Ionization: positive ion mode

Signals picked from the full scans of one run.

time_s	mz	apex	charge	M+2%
462	187.989	8.1e0	-	-
462	598.642	4.1e0	-	-
463	100.961	2.1e1	-	-
463	178.991	2.0e1	-	-
464	181.926	1.2e1	-	-
465	159.969	1.2e1	-	-
465	102.509	1.0e1	-	-
465	313.902	9.1e0	-	-
465	298.085	4.1e0	-	-
465	111.973	4.1e0	-	-
465	179.991	3.0e0	-	-
467	408.989	1.7e1	-	-
467	146.958	4.1e0	-	-
467	100.078	4.1e0	-	-
468	181.928	1.5e1	-	-
468	323.001	5.1e0	-	-
469	109.969	1.6e1	-	-
469	297.081	1.3e1	-	-
469	236.940	1.0e1	-	-
470	153.125	9.1e0	-	-
471	184.923	1.0e1	-	-
472	301.856	1.0e1	-	-
472	110.976	1.0e1	-	-
472	257.855	9.1e0	-	-
472	171.145	5.1e0	-	-
473	158.002	1.2e1	-	-
473	111.517	1.2e1	-	-
473	211.427	9.1e0	-	-
473	170.096	4.1e0	-	-
474	153.959	1.7e1	-	-
474	199.172	6.1e0	-	-
475	568.223	1.7e1	-	-
475	110.980	4.1e0	-	-
476	142.987	2.2e1	-	-
476	124.958	1.2e1	-	-
476	174.957	8.1e0	-	-
477	113.014	7.1e0	-	-
478	145.927	1.6e1	-	-
478	153.963	1.5e1	-	-
478	159.965	1.2e1	-	-
478	270.875	7.1e0	-	-
478	179.994	6.1e0	-	-
478	102.011	6.1e0	-	-
478	155.970	5.1e0	-	-
478	100.635	4.1e0	-	-
481	126.970	1.8e1	-	-
481	241.879	1.3e1	-	-
481	391.276	1.1e1	-	-
481	297.078	1.1e1	-	-
481	183.926	1.0e1	-	-
481	165.986	3.0e0	-	-
482	100.963	1.9e1	-	-
482	304.855	1.6e1	-	-
484	119.960	1.0e1	-	-
484	208.942	8.1e0	-	-
484	101.081	6.1e0	-	-
484	100.436	5.1e0	-	-
485	126.966	1.2e1	-	-
485	111.965	6.1e0	-	-
486	147.944	1.6e1	-	-
486	179.065	4.1e0	-	-
487	195.912	4.7e0	-	-
487	109.019	4.1e0	-	-
487	411.789	3.0e0	-	-
488	335.061	1.2e1	-	-
488	116.951	6.8e0	-	-
488	111.516	6.1e0	-	-
488	179.989	5.1e0	-	-
489	108.517	1.3e1	-	-
489	155.000	9.1e0	-	-
490	265.877	1.2e1	-	-
490	144.960	1.1e1	-	-
490	161.971	8.4e0	-	-
491	102.960	9.1e0	-	-
492	117.931	1.0e1	-	-
492	193.156	1.0e1	-	-
492	223.065	6.1e0	-	-
492	284.906	5.1e0	-	-
493	146.960	9.1e0	-	-
494	109.969	1.4e1	-	-
494	313.907	1.2e1	-	-
494	241.880	1.2e1	-	-
495	185.987	1.5e1	-	-
495	155.006	6.1e0	-	-
495	661.235	4.1e0	-	-
496	158.005	1.8e1	-	-
496	254.858	4.1e0	-	-
496	100.397	4.1e0	-	-
497	185.923	1.8e1	-	-
497	119.958	1.7e1	-	-
497	181.123	1.5e1	-	-
497	258.889	1.5e1	-	-
497	250.869	1.3e1	-	-
497	195.916	7.1e0	-	-
497	441.778	5.1e0	-	-
497	127.969	4.1e0	-	-
498	158.156	9.1e0	-	-
499	153.962	1.5e1	-	-
500	108.959	1.5e1	-	-
500	116.973	1.2e1	-	-
500	404.768	6.1e0	-	-
503	181.925	2.0e1	-	-
503	189.929	9.1e0	-	-
503	223.985	8.1e0	-	-
503	261.852	5.1e0	-	-
503	109.510	4.1e0	-	-
504	178.990	1.7e1	-	-
505	267.899	1.3e1	-	-
505	202.422	6.1e0	-	-
506	184.923	1.5e1	-	-
506	313.907	1.2e1	-	-
506	297.087	1.1e1	-	-
506	183.923	9.1e0	-	-
506	211.436	9.1e0	-	-
506	102.956	8.1e0	-	-
508	699.304	9.1e0	-	-
509	153.959	1.6e1	-	-
509	330.867	5.1e0	-	-
509	171.145	5.1e0	-	-
510	184.926	1.4e1	-	-
510	496.226	5.1e0	-	-
511	158.001	1.6e1	-	-
511	391.284	1.1e1	-	-
512	185.985	1.0e1	-	-
512	133.927	4.1e0	-	-
513	577.218	1.0e1	-	-
513	106.908	8.1e0	-	-
513	146.954	5.1e0	-	-
514	153.129	8.8e0	-	-
515	555.260	1.6e1	-	-
515	109.969	1.3e1	-	-
516	126.969	1.4e1	-	-
517	245.886	1.2e1	-	-
517	111.969	9.1e0	-	-
517	160.954	7.1e0	-	-
517	100.141	6.1e0	-	-
517	297.872	6.1e0	-	-
517	775.273	4.1e0	-	-
518	699.321	1.4e1	-	-
518	144.966	9.2e0	-	-
518	187.988	7.5e0	-	-
518	179.990	6.1e0	-	-
520	293.885	1.2e1	-	-
521	185.923	2.0e1	-	-
521	130.965	1.7e1	-	-
523	108.961	1.6e1	-	-
523	241.888	1.2e1	-	-
523	221.077	7.1e0	-	-
524	109.966	1.1e1	-	-
524	100.843	4.7e0	-	-
524	121.960	4.1e0	-	-
525	281.050	8.1e0	-	-
525	102.092	7.9e0	-	-
525	152.969	4.1e0	-	-
525	242.893	4.1e0	-	-
526	178.994	1.5e1	-	-
526	303.879	1.2e1	-	-
526	159.966	1.1e1	-	-
526	103.960	1.0e1	-	-
526	641.141	3.0e0	-	-
526	314.900	3.0e0	-	-
527	100.960	1.9e1	-	-
527	153.959	1.7e1	-	-
527	300.859	1.3e1	-	-
527	304.841	1.3e1	-	-
527	117.931	1.2e1	-	-
528	155.964	6.1e0	-	-
528	161.974	4.1e0	-	-
530	144.963	5.2e0	-	-
531	124.958	1.4e1	-	-
531	313.904	1.4e1	-	-
531	146.953	7.1e0	-	-
531	171.153	4.1e0	-	-
532	245.882	1.2e1	-	-
532	242.887	9.3e0	-	-
532	260.886	8.1e0	-	-
533	128.951	1.9e1	-	-
533	161.968	1.1e1	-	-
533	250.864	1.1e1	-	-
533	185.986	1.0e1	-	-
533	189.929	8.1e0	-	-
534	158.004	1.4e1	-	-
534	118.962	9.4e0	-	-
535	111.969	1.0e1	-	-
535	118.967	8.7e0	-	-
535	128.031	7.1e0	-	-
536	112.016	1.8e1	-	-
538	420.234	1.2e1	-	-
538	156.968	9.1e0	-	-
538	174.968	6.6e0	-	-
538	161.972	6.2e0	-	-
538	177.057	6.1e0	-	-
538	266.892	4.7e0	-	-
539	237.009	1.3e1	-	-
541	171.150	8.1e0	-	-
542	589.033	1.4e1	-	-
542	355.108	1.3e1	-	-
542	385.162	1.3e1	-	-
542	159.965	1.1e1	-	-
542	267.893	1.1e1	-	-
